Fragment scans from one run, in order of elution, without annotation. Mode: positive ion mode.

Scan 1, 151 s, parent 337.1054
strong (>30%): 158.008 158.999 163.080 176.070 189.070 191.143 200.075 207.073 213.125 231.099 231.749 247.128 257.092 259.034 259.104 262.330 263.025 271.102 276.085 283.355 291.072 293.026 301.109 303.044 307.097 319.054 324.091 333.086

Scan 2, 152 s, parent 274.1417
strong (>30%): 122.058 202.084 256.132 274.140
medium (5-30%): 86.978 116.928 123.068 144.082 172.076 189.005 189.075 196.112 201.003 203.087 211.028 226.082 229.048 229.086 229.996 234.950 237.031 251.002 252.053 252.960 256.096 262.085 264.076 265.079

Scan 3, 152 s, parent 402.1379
strong (>30%): 134.058 402.143
medium (5-30%): 85.027 115.050 135.063 144.122 157.040 175.110 176.055 177.056 201.013 202.125 205.082 207.137 226.111 238.108 245.180 260.128 261.088 310.190 314.074 314.914 319.036 359.062 363.110 368.003 373.116 380.118

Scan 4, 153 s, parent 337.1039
strong (>30%): 337.105
medium (5-30%): 93.069 110.871 121.065 135.112 146.102 147.036 148.021 183.116 193.092 206.164 216.102 219.078 229.157 237.119 243.135 266.030 269.184 271.137 276.235 288.993 294.922 295.087 309.105 312.921 313.152 316.112 319.100

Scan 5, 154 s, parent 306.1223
strong (>30%): 130.063 249.102 306.120
medium (5-30%): 105.071 129.071 134.067 175.077 176.104 177.062 189.075 190.000 198.083 212.077 215.076 216.068 217.066 237.077 239.077 243.055 247.081 251.090 254.067 260.101 275.079 283.083 285.129 291.105 297.137

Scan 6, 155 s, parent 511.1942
strong (>30%): 161.132 511.200
medium (5-30%): 105.066 119.084 133.052 162.133 163.036 179.146 180.148 199.076 217.151 243.067 251.135 281.062 293.179 295.103 311.184 335.098 359.209 397.158 415.177 421.112 421.159 438.208 467.883 470.560 500.194 503.166

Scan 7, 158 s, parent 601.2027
strong (>30%): 207.063 232.095 244.059 601.201
medium (5-30%): 121.059 152.069 152.106 161.128 216.068 231.042 231.929 234.112 245.062 247.100 264.116 274.066 288.050 329.037 352.122 354.104 369.126 394.144 489.153 505.669 557.205 559.216 580.150 598.219

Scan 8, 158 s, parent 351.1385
strong (>30%): 247.129 351.137
medium (5-30%): 110.070 119.050 127.000 128.059 162.098 173.057 175.040 189.051 189.090 199.141 207.055 219.013 240.116 247.102 261.062 265.088 265.140 271.040 275.103 289.053 289.103 307.059 313.063 338.888 339.657 349.146

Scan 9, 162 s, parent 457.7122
strong (>30%): 130.064 159.090 226.117 379.669 408.180 408.685 457.715
medium (5-30%): 84.042 115.087 170.060 195.073 198.124 207.057 227.123 266.124 289.122 344.148 351.141 373.152 380.171 399.662 402.203 409.178 430.170 435.213 443.714 444.219 456.189

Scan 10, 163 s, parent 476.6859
strong (>30%): 444.687 445.187 476.687
medium (5-30%): 130.064 402.163 436.176
weak (<5%): 170.056 296.110 380.657 381.155 382.161 430.689 436.677 445.685 469.684

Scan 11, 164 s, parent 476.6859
strong (>30%): 444.690 476.692
medium (5-30%): 127.038 130.062 147.047 147.102 176.072 233.052 235.083 245.083 255.062 317.122 366.157 402.164 423.169 436.157 436.684 445.183
weak (<5%): 201.161 236.053 243.059 246.085 262.113 281.111 288.091 356.123 388.667 475.162

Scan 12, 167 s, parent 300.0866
strong (>30%): 300.085
medium (5-30%): 149.017 177.019 197.095 203.059 207.059 208.076 208.116 213.047 215.056 223.036 223.062 227.033 230.046 232.096 234.991 241.083 244.058 263.019 265.082 266.063 272.059 274.267
weak (<5%): 161.028 171.046 201.004 214.171 298.063

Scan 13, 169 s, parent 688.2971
strong (>30%): 213.090 688.294
medium (5-30%): 121.066 131.045 152.109 159.081 181.088 185.080 185.095 194.053 207.061 214.089 216.103 229.080 233.124 253.123 287.019 299.084 357.132 359.714 363.232 375.112 407.128 452.177 516.162 526.239 665.214 686.254

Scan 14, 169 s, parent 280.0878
strong (>30%): 280.086
medium (5-30%): 91.052 112.989 116.072 120.052 129.059 149.017 159.051 162.072 164.060 193.070 195.052 201.059 205.051 207.059 213.131 215.992 234.016 236.053 236.959 237.026 241.914 250.169 260.069 269.065 272.059 277.021 278.189

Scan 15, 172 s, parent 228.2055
strong (>30%): 175.038 183.149 228.206
medium (5-30%): 119.047 137.043 153.067 156.061 159.073 169.053 171.041 172.045 174.024 176.036 181.944 184.155 186.936 187.012 187.036 198.054 204.974 211.044 211.080 213.057 213.089 214.055 215.067 219.085 224.109

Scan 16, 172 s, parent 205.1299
strong (>30%): 205.129
medium (5-30%): 178.117
weak (<5%): 105.033 147.044 160.014 175.042 176.019 179.067 179.113 184.965 195.046 196.133 203.029

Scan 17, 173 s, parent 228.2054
strong (>30%): 175.035 183.147 184.149 187.038 228.204
medium (5-30%): 111.078 124.952 145.931 153.072 155.084 156.136 158.069 159.041 164.054 173.066 182.970 183.099 186.954 189.052 189.138 196.051 197.038 202.053 204.965 205.039 213.053 214.058 222.018

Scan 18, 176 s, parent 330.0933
strong (>30%): 245.078 307.075 330.096
medium (5-30%): 119.055 124.988 149.062 175.040 185.010 191.040 203.032 219.016 227.028 237.029 245.035 246.086 259.048 276.131 281.077 287.040 289.063 297.091 298.072 302.068 308.087 315.064 316.074 317.075 328.164

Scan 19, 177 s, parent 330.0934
strong (>30%): 245.076 259.048 287.037 307.076 330.091
medium (5-30%): 152.067 158.995 171.084 176.964 185.054 203.076 211.109 216.040 217.042 219.019 224.769 229.036 246.082 260.060 263.904 271.005 272.091 273.296 289.058 298.062 313.097 315.071 316.073

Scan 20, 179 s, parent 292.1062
strong (>30%): 292.105
medium (5-30%): 157.076 175.047 273.081
weak (<5%): 123.040 142.052 142.081 158.996 159.077 162.034 164.997 173.062 176.055 180.063 201.158 203.185 214.064 216.982 223.007 230.112 235.045 241.052 244.996 245.972 249.122 263.080 277.148 280.110

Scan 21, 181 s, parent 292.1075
strong (>30%): 157.076 292.109
medium (5-30%): 143.084 159.009 173.016 175.075 182.971 183.006 193.054 197.072 201.079 205.040 207.093 212.081 216.090 229.085 239.074 252.031 252.067 257.031 257.081 262.052 269.070 271.098 273.113 274.082 289.094 290.269

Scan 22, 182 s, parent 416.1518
strong (>30%): 416.154
medium (5-30%): 121.104 143.072 145.053 145.102 147.118 147.152 161.130 177.127 198.068 207.063 219.066 229.163 237.032 243.098 245.097 303.139 326.097 332.101 335.115 351.105 353.693 362.144 365.675 384.152 385.157 390.909 413.257

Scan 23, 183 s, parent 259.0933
strong (>30%): 259.095
medium (5-30%): 154.974 161.060 189.053 202.026 205.050 215.107 217.048 217.091 227.069 229.045 230.048 231.057 234.948 236.944 244.078 252.952
weak (<5%): 108.091 135.973 163.067 171.057 178.057 183.065 212.081 215.019 229.085 250.075 253.959

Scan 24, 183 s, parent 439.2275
strong (>30%): 439.228
medium (5-30%): 153.131 179.813 203.056 205.045 245.075 259.096 274.063 275.086 279.092 352.670 372.443 437.124 437.162 437.202
weak (<5%): 168.076 170.032 200.068 271.081 304.089 305.137 318.125 359.099 392.110 394.866 420.178 422.474 427.144

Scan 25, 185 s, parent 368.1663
strong (>30%): 368.163
medium (5-30%): 100.118 120.093 133.100 147.038 168.085 175.035 187.024 207.059 228.085 231.116 237.020 247.072 249.085 260.117 273.108 278.191 283.053 283.103 285.098 318.133 320.101 327.165 328.252 335.112 350.927 359.666 360.163

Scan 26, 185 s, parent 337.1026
strong (>30%): 337.102
medium (5-30%): 118.076 133.101 167.057 167.998 171.789 177.050 187.085 192.109 195.065 199.115 200.071 201.059 205.033 207.061 214.057 217.054 230.075 255.132 271.095 284.069 287.907 290.063 296.091 309.100 312.927 317.091 318.084

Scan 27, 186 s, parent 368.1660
strong (>30%): 207.062 350.165 368.165
medium (5-30%): 119.050 121.097 137.095 143.108 157.098 159.116 174.997 175.038 205.070 229.047 245.074 259.051 264.143 283.100 297.067 303.001 321.103 344.082 346.050 350.130 351.104 357.123 359.171 359.666 360.159

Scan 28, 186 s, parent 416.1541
strong (>30%): 384.160 416.157
medium (5-30%): 163.036 183.152 189.057 190.058 196.087 207.064 237.051 240.074 252.107 272.041 272.156 274.218 276.065 290.133 297.113 341.109 343.159 355.138 360.045 362.141 367.083 371.162 375.141 375.420 385.168 392.043

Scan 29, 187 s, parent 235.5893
strong (>30%): 99.987 105.034 126.022 127.029 131.051 143.080 152.062 153.074 154.072 155.087 167.801 168.086 173.100 176.084 179.051 182.066 183.081 184.972 185.098 186.098 186.116 201.167 208.041 209.043 211.071 219.049 225.047 229.088

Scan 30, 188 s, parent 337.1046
strong (>30%): 337.102
medium (5-30%): 115.053 130.062 137.093 141.063 173.104 188.111 189.070 190.052 192.030 199.113 212.047 212.111 227.066 227.105 229.113 229.160 230.103 247.092 257.080 259.102 260.745 273.098 273.144 309.203 317.940 328.937 335.219

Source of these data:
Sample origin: Citrus sinensis
Mass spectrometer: maXis 4G
Preparation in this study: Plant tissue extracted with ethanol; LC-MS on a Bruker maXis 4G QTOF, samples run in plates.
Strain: Parson Brown
Genotype: rootstock: Sour Orange
Health: Unclassified
Hlb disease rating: 2
Material: Leaf
Project: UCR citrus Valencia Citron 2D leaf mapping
